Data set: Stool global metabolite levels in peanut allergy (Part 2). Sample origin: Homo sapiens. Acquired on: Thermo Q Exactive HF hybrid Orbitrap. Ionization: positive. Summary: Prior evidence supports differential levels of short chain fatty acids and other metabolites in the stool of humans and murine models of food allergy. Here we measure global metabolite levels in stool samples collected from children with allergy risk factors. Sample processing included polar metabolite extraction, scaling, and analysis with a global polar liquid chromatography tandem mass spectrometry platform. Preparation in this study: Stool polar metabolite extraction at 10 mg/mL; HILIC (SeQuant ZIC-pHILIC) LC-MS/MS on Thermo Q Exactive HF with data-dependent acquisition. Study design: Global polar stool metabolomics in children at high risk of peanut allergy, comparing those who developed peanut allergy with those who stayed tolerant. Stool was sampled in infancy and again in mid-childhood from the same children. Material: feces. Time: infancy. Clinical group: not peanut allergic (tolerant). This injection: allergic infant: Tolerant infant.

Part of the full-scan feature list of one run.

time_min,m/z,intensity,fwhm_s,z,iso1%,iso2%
5.47,119.061,8.3e4,15,-,-,-
5.49,227.122,4.2e5,21,-,-,-
5.49,165.066,2.4e5,18,-,-,-
5.49,157.086,1.5e5,27,-,-,-
5.49,130.087,1.2e5,6,-,-,-
5.49,267.084,1.2e5,39,-,-,-
5.49,298.127,1.2e5,34,-,-,-
5.49,124.055,1.1e5,19,-,-,-
5.49,150.055,1.0e5,15,-,-,-
5.49,166.108,8.4e4,15,-,-,-
5.51,125.071,3.5e5,16,-,-,-
5.51,240.086,3.3e5,25,-,-,-
5.51,192.069,2.3e5,33,-,-,-
5.51,109.032,1.8e5,14,-,-,-
5.51,263.150,1.5e5,37,-,-,-
5.51,192.065,9.1e4,17,-,-,-
5.51,209.101,8.1e4,17,-,-,-
5.53,221.096,2.5e5,24,-,-,-
5.53,188.129,2.1e5,16,-,-,-
5.53,147.085,1.4e5,11,-,-,-
5.53,226.070,1.3e5,23,-,-,-
5.53,123.712,1.0e5,20,-,-,-
5.56,125.037,2.2e5,21,-,-,-
5.56,231.133,1.9e5,37,-,-,-
5.56,226.072,1.2e5,26,-,-,-
5.56,267.082,1.1e5,46,-,-,-
5.56,490.335,8.6e4,13,-,-,-
5.56,119.061,8.5e4,15,-,-,-
5.58,124.090,1.0e5,11,-,-,-
5.60,247.130,2.6e5,38,-,-,-
5.60,204.087,2.1e5,15,-,-,-
5.60,163.133,1.7e5,15,-,-,-
5.60,117.055,1.2e5,13,-,-,-
5.60,183.077,1.1e5,14,-,-,-
5.60,190.144,1.0e5,14,-,-,-
5.60,139.018,9.3e4,47,-,-,-
5.60,223.107,8.9e4,23,-,-,-
5.60,178.053,8.7e4,13,-,-,-
5.60,130.087,8.1e4,6,-,-,-
5.62,168.066,5.7e5,23,1,9,-
5.62,125.071,4.2e5,13,1,4,-
5.62,240.087,3.8e5,18,-,-,-
5.62,221.096,3.4e5,23,-,-,-
5.62,224.059,2.8e5,26,-,-,-
5.62,280.136,2.0e5,35,-,-,-
5.62,192.066,1.5e5,23,-,-,-
5.62,182.081,1.4e5,9,-,-,-
5.62,102.056,1.2e5,21,-,-,-
5.62,120.066,1.1e5,9,-,-,-
5.62,177.095,1.0e5,5,-,-,-
5.62,218.140,8.8e4,40,-,-,-
5.62,253.117,8.4e4,37,-,-,-
5.64,124.016,2.6e5,15,-,-,-
5.64,188.092,2.3e5,8,-,-,-
5.64,227.102,2.1e5,6,-,-,-
5.64,231.135,1.9e5,43,-,-,-
5.64,217.118,1.8e5,25,-,-,-
5.64,72.082,1.8e5,10,-,-,-
5.64,263.148,1.6e5,38,-,-,-
5.64,143.034,1.5e5,23,-,-,-
5.64,183.102,1.3e5,26,-,-,-
5.64,377.147,1.0e5,25,1,21,-
5.64,124.026,9.7e4,11,-,-,-
5.64,128.082,9.3e4,10,-,-,-
5.64,201.113,8.8e4,17,-,-,-
5.66,171.150,1.4e5,21,-,-,-
5.66,153.067,1.4e5,9,-,-,-
5.66,214.091,1.3e5,40,-,-,-
5.66,133.097,1.1e5,14,-,-,-
5.66,183.077,8.9e4,15,-,-,-
5.66,201.147,8.5e4,16,-,-,-
5.68,192.066,1.8e5,6,-,-,-
5.68,90.092,1.7e5,31,-,-,-
5.68,175.061,1.2e5,8,-,-,-
5.68,184.097,9.2e4,12,-,-,-
5.68,187.108,9.0e4,21,-,-,-
5.68,204.123,8.8e4,13,-,-,-
5.68,266.067,8.4e4,16,-,-,-
5.70,223.109,1.3e5,20,-,-,-
5.70,130.087,8.7e4,13,-,-,-
5.72,255.133,2.6e5,31,-,-,-
5.72,152.129,2.5e5,23,-,-,-
5.72,75.056,2.3e5,13,-,-,-
5.72,234.134,2.3e5,9,1,13,-
5.72,124.014,2.0e5,9,-,-,-
5.72,151.062,1.8e5,7,-,-,-
5.72,209.102,1.2e5,22,-,-,-
5.72,95.061,1.2e5,17,-,-,-
5.72,236.093,9.6e4,6,-,-,-
5.72,88.091,8.8e4,32,-,-,-
5.72,159.066,8.5e4,9,-,-,-
5.75,175.108,6.0e5,25,-,-,-
5.75,269.160,4.3e5,25,1,9,-
5.75,137.071,2.2e5,16,-,-,-
5.75,301.114,1.5e5,19,-,-,-
5.75,377.143,1.5e5,23,-,-,-
5.75,320.180,1.4e5,31,-,-,-
5.75,308.135,1.3e5,31,-,-,-
5.75,208.063,1.1e5,6,-,-,-
5.75,190.144,1.1e5,14,-,-,-
5.77,184.109,4.1e5,20,-,-,-
5.77,227.103,3.8e5,37,-,-,-
5.77,269.162,3.6e5,26,1,10,-
5.77,174.113,3.5e5,26,-,-,-
5.77,70.066,2.6e5,18,-,-,-
5.77,251.135,1.4e5,19,-,-,-
5.77,182.082,1.4e5,12,-,-,-
5.77,203.102,1.4e5,11,-,-,-
5.77,202.144,1.3e5,21,-,-,-
5.77,237.120,1.3e5,29,-,-,-
5.77,313.087,1.2e5,27,-,-,-
5.77,136.076,1.0e5,17,-,-,-
5.77,135.017,9.0e4,11,-,-,-
5.77,219.124,8.6e4,21,-,-,-
5.80,132.102,1.9e5,24,-,-,-
5.80,154.061,1.8e5,13,-,-,-
5.80,301.117,1.4e5,31,-,-,-
5.80,178.108,1.3e5,20,-,-,-
5.80,320.183,1.3e5,44,-,-,-
5.80,184.097,1.1e5,12,-,-,-
5.80,140.035,8.8e4,17,-,-,-
5.82,156.999,3.4e5,20,-,-,-
5.82,89.108,1.3e5,60,-,-,-
5.82,246.135,9.3e4,53,-,-,-
5.84,237.122,1.3e5,24,-,-,-
5.84,202.144,9.0e4,32,-,-,-
5.84,105.043,8.6e4,34,-,-,-
5.86,137.071,1.6e5,8,-,-,-
5.86,296.159,1.4e5,45,-,-,-
5.86,89.108,1.2e5,25,-,-,-
5.86,145.050,1.0e5,7,-,-,-
5.86,117.066,9.6e4,15,-,-,-
5.88,215.052,1.4e5,8,-,-,-
5.88,125.072,8.6e4,12,-,-,-
5.88,251.107,8.5e4,44,-,-,-
5.88,160.060,8.2e4,26,-,-,-
5.90,72.082,2.3e5,13,-,-,-
5.90,282.141,1.2e5,48,-,-,-
5.90,114.038,1.0e5,19,-,-,-
5.90,154.062,9.4e4,10,-,-,-
5.90,139.018,8.5e4,24,-,-,-
5.92,211.106,4.2e5,31,-,-,-
5.92,241.116,2.3e5,52,-,-,-
5.92,175.061,2.1e5,20,-,-,-
5.92,120.066,1.7e5,22,-,-,-
5.92,308.132,1.5e5,26,-,-,-
5.92,231.083,1.5e5,13,-,-,-
5.92,186.113,1.4e5,4,-,-,-
5.92,157.098,1.2e5,15,-,-,-
5.92,264.091,1.2e5,22,-,-,-
5.92,264.089,1.0e5,29,-,-,-
5.92,310.067,9.7e4,13,1,33,-
5.92,151.116,9.2e4,9,-,-,-
5.92,243.085,8.4e4,19,-,-,-
5.92,117.066,8.3e4,12,-,-,-
5.92,140.035,8.3e4,12,-,-,-
5.94,160.061,1.3e5,21,-,-,-
5.97,72.082,2.2e5,8,-,-,-
5.97,241.115,1.7e5,22,-,-,-
5.97,236.114,1.1e5,25,-,-,-
5.99,231.085,2.3e5,21,-,-,-
5.99,221.096,1.8e5,17,-,-,-
5.99,204.087,1.8e5,19,-,-,-
5.99,272.111,1.7e5,24,1,19,-
5.99,259.080,1.7e5,30,-,-,-
5.99,191.111,9.8e4,46,-,-,-
5.99,164.067,9.3e4,8,-,-,-
5.99,128.082,9.1e4,14,-,-,-
6.01,156.085,5.2e5,28,-,-,-
6.01,114.055,4.7e5,26,-,-,-
6.01,227.103,3.7e5,25,-,-,-
6.01,215.053,2.3e5,14,-,-,-
6.01,137.071,1.9e5,8,-,-,-
6.01,220.138,1.8e5,19,-,-,-
6.01,145.050,1.7e5,23,-,-,-
6.01,139.018,1.3e5,16,-,-,-
6.01,296.162,1.3e5,34,-,-,-
6.01,157.097,9.1e4,7,-,-,-
6.01,228.088,9.0e4,21,-,-,-
6.01,218.102,8.4e4,20,-,-,-
6.03,288.087,5.3e5,19,1,14,-
6.03,142.087,1.6e5,24,-,-,-
6.03,272.114,1.6e5,19,1,21,-
6.03,259.078,1.3e5,21,-,-,-
6.05,435.250,1.4e5,38,-,-,-
6.05,251.105,9.6e4,32,-,-,-
6.08,209.103,9.7e4,18,-,-,-
6.08,228.085,8.5e4,32,-,-,-
6.10,208.064,4.6e5,21,-,-,-
6.10,189.096,1.5e5,19,-,-,-
6.10,150.078,1.1e5,5,-,-,-
6.12,153.066,8.6e4,19,-,-,-
6.14,258.115,1.3e5,23,-,-,-
6.14,88.022,1.3e5,16,-,-,-
6.14,126.055,9.7e4,38,-,-,-
6.17,252.086,1.5e5,25,-,-,-
6.17,153.058,9.3e4,18,-,-,-
6.19,172.097,5.9e5,27,-,-,-
6.19,203.103,4.5e5,20,1,9,-
6.19,187.083,3.6e5,15,-,-,-
